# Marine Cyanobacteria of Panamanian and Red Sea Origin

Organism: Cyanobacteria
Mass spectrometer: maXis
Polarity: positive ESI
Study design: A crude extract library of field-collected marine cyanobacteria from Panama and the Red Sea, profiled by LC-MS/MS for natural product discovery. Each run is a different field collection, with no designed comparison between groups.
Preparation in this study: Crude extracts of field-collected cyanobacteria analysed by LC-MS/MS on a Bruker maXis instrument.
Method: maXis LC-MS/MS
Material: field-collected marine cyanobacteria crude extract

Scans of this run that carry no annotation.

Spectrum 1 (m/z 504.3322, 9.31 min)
107.0527 3
111.0840 3
121.1024 3
125.0951 9
126.8723 3
195.1707 2
197.0818 3
224.1024 2
234.2337 2
251.2361 100
252.1186 5
252.2402 28
253.2400 3
254.2401 2
273.2235 2
291.2314 2
365.1044 2
501.3795 5
502.3156 6
504.3302 35

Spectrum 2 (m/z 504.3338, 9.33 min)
107.0530 7
135.1158 11
163.1135 5
179.0717 6
180.1385 7
190.1269 6
197.0786 6
223.2067 7
236.1298 7
237.2246 12
251.2350 35
252.2403 14
253.2387 9
273.2152 6
313.1507 10
313.2187 8
325.2626 6
333.1885 12
392.2017 6
445.3191 8
448.2763 8
451.1169 8
466.2184 6
501.3912 10
502.3086 16
502.3726 10
504.3265 100

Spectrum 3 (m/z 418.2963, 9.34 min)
153.0555 32
171.0622 34
171.0975 23
184.0718 26
327.1248 14
343.2002 12
372.3047 10
416.2854 17
418.2949 100

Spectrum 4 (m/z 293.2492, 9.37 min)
121.1029 6
124.0523 13
135.1171 6
137.0596 6
181.0455 8
192.1115 8
209.1490 10
221.1198 11
237.1106 8
240.1416 9
259.2350 6
275.2343 11
291.1903 12
291.2259 17
291.2579 11
293.2470 100

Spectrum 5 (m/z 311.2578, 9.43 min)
99.0424 8
119.0912 6
127.0416 11
137.1284 6
183.1002 5
187.0727 7
191.1114 11
209.1148 20
233.2168 5
237.1126 24
238.1213 5
251.2370 24
252.2413 5
255.1224 14
265.1751 5
271.1989 8
273.2179 29
291.2307 6
291.2656 9
293.2521 5
293.2779 7
309.1477 6
309.1825 6
309.2731 9
311.2552 100

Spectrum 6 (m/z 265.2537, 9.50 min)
64.0436 6
95.0866 4
109.1051 10
111.0783 4
123.0806 9
125.0963 5
126.0872 5
127.0785 7
127.1119 5
135.1169 4
140.1054 4
149.0940 4
151.1085 4
151.1478 5
155.1086 5
164.0921 6
165.1302 8
165.1668 4
193.1583 9
195.1715 5
207.1103 7
207.1718 7
209.1893 14
247.2338 7
249.1858 4
263.2008 11
263.2377 62
265.2502 100

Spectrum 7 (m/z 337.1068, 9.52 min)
123.1214 8
124.0782 7
139.1111 5
149.0289 8
161.0998 7
165.1292 6
187.1218 9
201.1576 8
212.8133 7
251.9103 8
293.1661 5
317.2985 10
318.2997 6
319.2594 5
320.2961 5
321.2736 5
335.1765 13
335.2238 10
335.2930 17
337.1049 100

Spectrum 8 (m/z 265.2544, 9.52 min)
91.0532 4
95.0865 7
107.0858 4
120.0883 7
121.1048 10
122.0967 4
123.0809 6
123.1192 6
124.0803 8
124.1113 4
125.0937 11
127.1077 6
133.1052 7
134.1060 5
139.1095 4
147.0954 4
149.1011 4
151.1151 7
153.1607 4
155.1056 4
155.1432 3
195.1704 9
207.1716 4
209.1918 6
211.1675 6
226.2008 5
263.2380 38
265.2517 100

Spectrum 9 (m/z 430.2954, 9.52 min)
139.9835 6
203.0689 6
317.0457 6
318.1690 4
427.3344 5
428.3469 6
430.2929 100

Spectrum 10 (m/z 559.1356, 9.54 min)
149.0666 2
177.1130 2
189.1185 2
207.0330 2
221.1386 2
223.0646 3
225.0578 3
226.0609 2
257.1201 2
268.9973 2
281.0527 2
283.0514 2
299.0745 3
300.0669 3
301.0549 3
305.2485 2
309.1176 2
311.2332 2
355.0724 3
357.0668 3
358.0634 2
371.0923 2
373.0989 5
374.1017 5
375.0924 2
435.2290 2
557.3626 2
559.1314 100

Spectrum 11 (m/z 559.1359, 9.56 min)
208.0333 1
209.0066 1
223.0629 2
224.0638 1
225.0562 2
226.0461 2
227.0412 1
267.0018 1
267.9980 1
268.9910 1
281.0533 1
283.0502 2
285.0114 1
287.0080 3
299.0697 1
300.0633 1
301.0596 1
334.2476 1
356.0744 1
357.0707 2
358.0726 1
361.0289 1
371.1071 1
372.1024 2
373.0957 4
374.1048 1
488.0171 1
559.1324 100

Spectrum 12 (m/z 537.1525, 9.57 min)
149.0473 9
207.0324 24
223.0631 75
224.0646 23
225.0434 43
226.0410 8
227.0419 7
266.9970 27
267.9951 15
268.9928 13
281.0509 41
282.0522 11
283.0412 9
285.0104 48
286.0081 12
287.0092 12
297.0811 16
299.0619 65
300.0602 22
355.0705 83
356.0699 27
357.0692 14
371.1005 100
372.1033 43
373.1004 24
429.0886 10
445.1155 9
503.1020 7

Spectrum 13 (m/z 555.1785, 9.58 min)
207.0329 12
223.0638 46
224.0646 9
225.0426 56
226.0432 7
227.0350 4
266.9987 14
267.9968 6
268.9832 5
281.0516 24
282.0518 6
283.0468 6
285.0095 31
286.0112 5
287.0121 4
297.0805 18
298.0836 7
299.0623 38
300.0615 7
301.0558 4
355.0697 47
356.0700 10
357.0653 14
371.1019 100
372.1024 37
373.0997 22
374.0960 7
445.1199 5

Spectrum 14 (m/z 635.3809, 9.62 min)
164.1175 9
186.0675 8
233.0794 8
245.9733 9
269.1011 21
325.2675 10
329.2105 8
333.1674 8
337.1011 12
351.1152 16
360.1892 12
369.2690 8
371.2119 13
392.2889 9
403.2105 11
405.2152 9
407.2876 10
460.2654 11
463.2305 10
464.2359 13
515.3323 16
521.2931 9
565.2362 11
575.3432 16
632.4112 43
632.5226 9
633.4094 25
635.3723 100

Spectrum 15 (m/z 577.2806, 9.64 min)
175.0376 8
177.1372 5
184.1412 8
203.0758 7
265.2501 8
287.2324 6
293.1444 5
301.1408 14
315.2285 5
317.1402 5
325.2451 5
326.2657 7
337.1112 6
337.1755 8
355.1827 5
373.2020 12
375.2222 7
447.1363 9
521.4025 11
522.2232 8
574.4023 5
575.2853 5
575.3941 8
575.5093 9
577.2759 100

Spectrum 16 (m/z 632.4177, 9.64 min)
137.1345 9
175.1613 10
202.1292 9
205.0827 8
229.0694 9
251.0940 15
269.1045 15
294.1747 8
321.1511 8
333.1703 14
337.1075 19
338.1118 8
348.1383 11
348.2220 11
351.0981 11
381.7687 9
403.2076 17
460.2725 12
461.2650 11
463.2260 13
464.2314 11
515.3380 11
520.2874 18
572.3937 22
575.3546 15
629.4076 13
630.4051 28
632.4102 100

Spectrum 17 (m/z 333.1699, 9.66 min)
85.0813 6
105.0311 5
149.0588 8
203.1682 7
240.2432 7
273.2189 4
315.2635 8
317.2486 5
330.2726 6
331.1892 5
331.2158 9
331.2416 7
331.2618 13
331.2878 6
333.1665 100

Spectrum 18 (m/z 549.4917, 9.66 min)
175.1482 14
181.0882 14
189.1284 12
234.0856 10
239.2382 15
259.1710 12
265.0637 21
287.2332 29
297.2154 11
299.1913 21
301.1352 11
307.2545 10
310.1990 13
322.1588 10
326.1666 12
334.1694 18
371.0982 12
377.1934 21
456.8247 13
477.2735 15
487.4111 13
489.3493 15
518.3430 12
546.3793 19
546.4879 15
547.3815 25
547.4623 12
549.4874 100

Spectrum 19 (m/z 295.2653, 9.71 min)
95.0850 5
109.0989 3
111.0778 2
123.1236 3
125.1267 2
127.0765 2
155.1066 31
156.1108 4
157.2046 2
165.1274 2
183.1386 2
193.1259 3
207.2153 2
235.2021 2
257.2405 6
267.2093 2
275.2673 2
277.1941 2
280.2404 2
293.1731 2
293.2511 4
295.2634 100

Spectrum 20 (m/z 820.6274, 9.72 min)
146.9845 7
175.0086 5
184.0736 100
185.0788 11
198.9781 4
221.0498 5
239.2335 4
263.2328 4
313.2717 16
314.2767 3
337.2682 6
427.3380 4
468.1972 5
479.2326 3
539.3021 5
540.2736 4
575.5171 4
633.5792 4
636.5217 4
637.5441 6
757.5402 4
801.5174 4
816.4865 4
816.5900 5
817.5170 7
817.5836 5
818.5030 5
818.5972 6

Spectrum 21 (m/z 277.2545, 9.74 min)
95.0876 7
109.1051 10
111.0753 7
117.0694 9
119.0882 7
121.1192 9
124.0789 7
125.0967 8
137.0957 13
149.0220 34
151.1127 8
164.0819 8
179.1398 6
221.1893 6
248.2336 15
254.0718 6
256.2246 9
259.2454 13
275.1298 6
275.1958 7
275.2363 20
277.2520 100

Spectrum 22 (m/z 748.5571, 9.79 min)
103.0642 6
184.0743 100
185.0780 14
195.0064 12
311.2587 6
312.2604 6
313.2758 7
352.2788 9
361.2721 11
410.1832 9
493.2438 6
563.5403 15
564.5354 14
565.5403 10
575.5026 20
577.5123 6
581.5029 7
604.5372 9
611.5386 15
612.5246 7
744.4744 9
744.5864 14
745.4913 22
745.5621 9
745.6002 17
746.4796 7
746.5655 8
748.5488 16

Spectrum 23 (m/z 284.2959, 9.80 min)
102.0912 5
109.1004 12
116.1032 5
136.1234 8
173.1379 8
190.1620 6
223.2098 6
228.2430 5
245.1807 10
247.2407 9
265.2526 10
282.2470 10
282.2816 5
284.2950 100

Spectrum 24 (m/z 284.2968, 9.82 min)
99.0870 5
116.1096 5
119.0839 4
129.1247 5
135.1118 5
163.1490 5
177.1622 8
224.2089 4
231.1799 3
245.1937 4
247.2419 5
265.2501 4
282.2539 20
284.2959 100

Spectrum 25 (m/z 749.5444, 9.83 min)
125.0008 6
184.0728 100
184.1008 7
195.0039 12
203.1825 7
239.2383 6
337.1018 11
361.2722 9
362.2688 8
392.2926 7
397.3279 8
407.3272 6
422.3559 7
561.5192 8
563.5356 18
564.5410 15
575.5034 20
576.5092 8
581.5090 9
605.5461 9
611.5456 13
613.5701 8
745.5883 7
746.5916 11
747.4711 19
747.5546 12
747.6002 13
747.6383 12

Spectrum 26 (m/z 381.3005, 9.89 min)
144.0909 4
199.8621 3
215.1172 3
295.0315 3
363.3321 2
379.3291 2
381.2970 100

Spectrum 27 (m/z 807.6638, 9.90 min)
124.9994 3
184.0733 100
185.0768 10
196.0711 3
549.5478 2
807.6544 42

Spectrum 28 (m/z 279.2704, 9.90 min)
96.9897 6
107.0845 4
111.0798 9
134.0959 5
136.0906 6
137.1275 6
149.0219 16
152.1135 6
153.1276 7
155.1091 5
214.0160 6
219.2055 8
223.1218 4
223.2067 9
235.1776 5
235.2081 7
277.1865 5
277.2160 5
277.2528 29
279.2684 100

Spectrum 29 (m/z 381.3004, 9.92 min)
121.1126 5
241.2058 5
362.3575 3
363.3210 3
364.2929 3
379.2617 4
381.2967 100

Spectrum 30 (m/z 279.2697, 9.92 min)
108.0820 15
121.0269 6
149.0234 28
149.1370 4
153.1327 12
177.1620 11
179.1389 5
193.1611 5
199.2047 6
206.9472 7
207.1704 9
209.1992 6
234.1114 6
248.2399 4
261.2541 6
263.2337 4
277.1747 8
277.2151 5
277.2520 50
277.3195 7
279.2684 100

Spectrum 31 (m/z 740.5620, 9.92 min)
123.1169 12
184.0725 100
195.0023 87
204.1501 12
213.1557 12
237.2206 13
253.0679 14
281.3067 11
302.2017 12
305.1775 11
361.2773 15
381.3009 98
382.2967 33
384.2946 16
385.2347 51
386.2379 22
429.2952 16
486.0067 13
549.4894 26
550.4883 21
551.5022 13
599.5443 56
600.5445 18
603.5304 27
738.5470 12
738.5923 14
738.6416 16
740.5610 38

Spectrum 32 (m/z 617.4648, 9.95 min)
181.1260 7
209.1042 9
252.0974 5
279.1602 6
320.1491 6
336.2267 5
337.1034 8
338.1142 7
421.2382 6
615.3970 11
615.4466 14
617.4584 100

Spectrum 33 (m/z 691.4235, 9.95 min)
104.1120 7
184.0731 66
185.0800 10
185.1227 5
215.1463 6
302.0599 7
311.2469 9
333.1700 8
337.1013 11
364.2601 4
385.2320 9
414.2675 6
446.1962 7
523.4675 10
549.5241 18
550.5117 8
551.5217 7
688.5524 4
689.4382 4
691.4164 100

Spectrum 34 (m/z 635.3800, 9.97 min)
161.0987 11
177.0905 5
205.0854 18
207.0924 4
211.1000 8
215.0724 10
223.1073 11
231.1648 6
233.0808 15
251.0897 35
251.9101 6
252.0941 9
255.2999 6
269.1021 15
291.1641 6
361.3693 5
385.2355 8
403.2041 8
463.2221 10
464.2521 9
554.4124 4
575.3490 9
576.3915 6
632.4269 15
633.4095 5
633.4531 9
633.4984 10
635.3764 100

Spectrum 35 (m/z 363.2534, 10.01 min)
139.0029 13
149.0232 83
150.0265 7
151.0274 5
170.1568 8
251.1245 11
361.2688 13
361.3134 13
363.2510 100

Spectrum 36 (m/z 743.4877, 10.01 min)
104.1100 6
109.1011 8
151.0776 6
176.9894 5
184.0737 96
185.0830 6
195.0009 59
217.1085 6
265.2656 7
332.1933 5
337.0984 7
381.3073 5
480.3366 7
515.3110 7
549.4860 27
550.4932 10
551.4987 9
563.5415 7
574.9663 7
575.4949 8
576.4963 7
599.5391 25
600.5441 18
603.5293 21
604.5298 9
740.5561 17
741.4714 7
743.4817 100

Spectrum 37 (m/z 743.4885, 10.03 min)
95.0845 6
121.1026 5
123.1143 5
128.0758 5
156.9566 5
176.9890 6
184.0733 100
185.0781 11
195.0039 87
195.0435 7
196.0045 7
247.7952 6
278.2363 5
313.2677 7
394.2091 5
412.2355 6
463.3169 5
549.4934 6
550.4930 14
575.4940 6
599.5417 19
600.5553 9
603.5306 20
604.5263 8
740.5591 9
741.4719 9
741.5454 6
743.4831 77

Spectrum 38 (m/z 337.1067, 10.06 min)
95.0833 11
96.0880 6
125.1333 6
137.1298 7
151.1535 9
167.1404 7
184.1627 5
219.2035 5
223.1274 7
235.2047 5
249.1545 5
279.2685 4
293.1745 14
299.2339 5
301.2831 5
302.2867 4
319.2969 9
320.3014 10
334.1846 5
335.1848 9
337.1058 100

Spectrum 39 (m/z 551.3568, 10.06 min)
133.0651 3
139.0749 6
161.0593 6
167.0731 3
171.1234 2
179.0711 11
189.0549 4
205.0861 2
207.0662 9
208.0653 3
225.0759 11
281.1334 3
312.2163 2
313.2433 2
377.1942 6
378.2012 2
388.7443 2
433.2606 3
437.2135 4
489.3217 3
491.3351 3
541.5327 2
549.3401 100
549.4877 22
551.3532 37

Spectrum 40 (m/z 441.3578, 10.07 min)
181.0492 6
209.1935 9
373.1331 8
399.2606 12
416.7950 9
441.3529 100

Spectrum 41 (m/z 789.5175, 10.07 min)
124.9995 8
135.0603 4
168.0777 4
184.0733 100
185.0815 5
196.0723 3
333.1701 2
495.2949 5
497.3025 2
537.2884 3
539.2789 2
540.2930 2
549.3389 2
551.3481 4
601.5342 2
786.5917 6
787.5152 3
787.6015 3
789.5127 29

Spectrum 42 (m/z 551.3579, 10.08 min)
95.0865 9
133.0622 8
137.0594 4
139.0757 12
161.0587 11
163.0773 5
165.0567 4
167.0699 20
168.0781 6
179.0690 5
183.0642 5
185.0814 29
189.0566 7
197.0824 6
207.0662 28
208.0658 7
225.0740 24
239.2383 6
265.0683 4
267.0850 8
321.1332 4
379.2063 5
437.2118 5
489.3210 7
491.3322 5
549.3404 99
549.4910 47
551.3558 100

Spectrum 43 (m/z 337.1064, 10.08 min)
111.0802 5
133.0996 4
137.1356 5
142.1224 6
161.1340 4
169.1434 5
198.1867 5
236.2588 7
302.2850 8
304.6686 9
319.2999 24
320.3095 6
334.3186 5
335.1209 4
335.3011 4
337.1052 100

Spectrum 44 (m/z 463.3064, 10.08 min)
461.2984 5
461.3253 10
461.3605 6
463.3002 100

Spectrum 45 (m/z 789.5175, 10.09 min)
125.0019 2
160.7996 4
168.0824 3
184.0731 100
185.0765 7
195.0917 4
295.2723 4
313.2791 2
334.1784 3
536.2919 3
539.2752 2
549.3610 3
731.4906 2
785.4816 2
785.5636 5
785.6082 3
786.5984 6
787.5132 4
787.5838 9
787.6163 6
789.5155 28

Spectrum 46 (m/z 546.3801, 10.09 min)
45.0748 11
107.0548 11
111.1185 11
121.0646 11
137.1322 17
163.0723 15
167.0697 11
179.0735 26
183.0680 14
184.0650 10
185.0779 24
188.0998 12
201.0816 18
207.0660 22
217.1201 11
225.0776 38
245.0976 15
281.1376 14
293.2220 11
355.2108 19
377.1810 12
434.2536 24
447.1846 12
485.3804 13
531.3120 11
543.3953 27
544.3676 21
546.3773 100

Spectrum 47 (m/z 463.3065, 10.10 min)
225.0378 2
320.1021 3
337.9905 3
351.1808 3
460.3297 4
461.3565 3
463.3030 100

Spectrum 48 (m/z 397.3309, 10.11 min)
123.0883 7
130.1210 7
142.1591 8
184.0728 5
394.3365 7
395.2044 5
395.2523 6
395.2883 6
397.3297 100

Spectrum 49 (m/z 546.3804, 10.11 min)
91.0624 8
137.0621 7
161.0611 21
165.0533 10
179.0788 7
181.0856 9
183.0659 6
185.0850 11
207.0657 13
207.1449 8
218.0589 9
225.0750 17
265.1318 8
302.8316 8
311.2473 8
371.2687 13
377.1936 11
434.2578 6
435.2417 9
437.2110 10
465.3359 8
468.3502 5
482.3794 8
497.3469 6
543.4192 10
544.3633 23
544.4333 8
546.3755 100

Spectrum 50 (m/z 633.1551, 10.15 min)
149.0459 6
149.1008 5
165.1310 5
211.0980 8
223.0603 7
225.0421 10
262.1449 7
264.1320 6
268.9967 5
271.1171 5
280.1539 7
293.1719 7
299.0671 5
300.0589 7
308.1427 6
353.3043 5
355.0622 12
357.0598 6
373.0973 14
374.1057 14
387.1735 6
432.0937 6
492.7117 5
572.3915 7
630.4048 8
631.2885 5
631.3984 10
633.1516 100

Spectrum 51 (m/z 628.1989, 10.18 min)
149.0479 6
207.0313 7
223.0643 34
224.0648 11
225.0443 29
266.9991 18
281.0521 19
283.0514 7
285.0104 37
286.0100 7
287.0093 6
297.0829 13
299.0624 39
300.0609 10
355.0691 44
356.0687 14
357.0671 6
358.0697 6
359.0275 10
360.0264 7
371.1005 100
372.1014 36
373.0974 18
374.0981 6
429.0849 13
430.0882 6
445.1196 24
446.1193 10
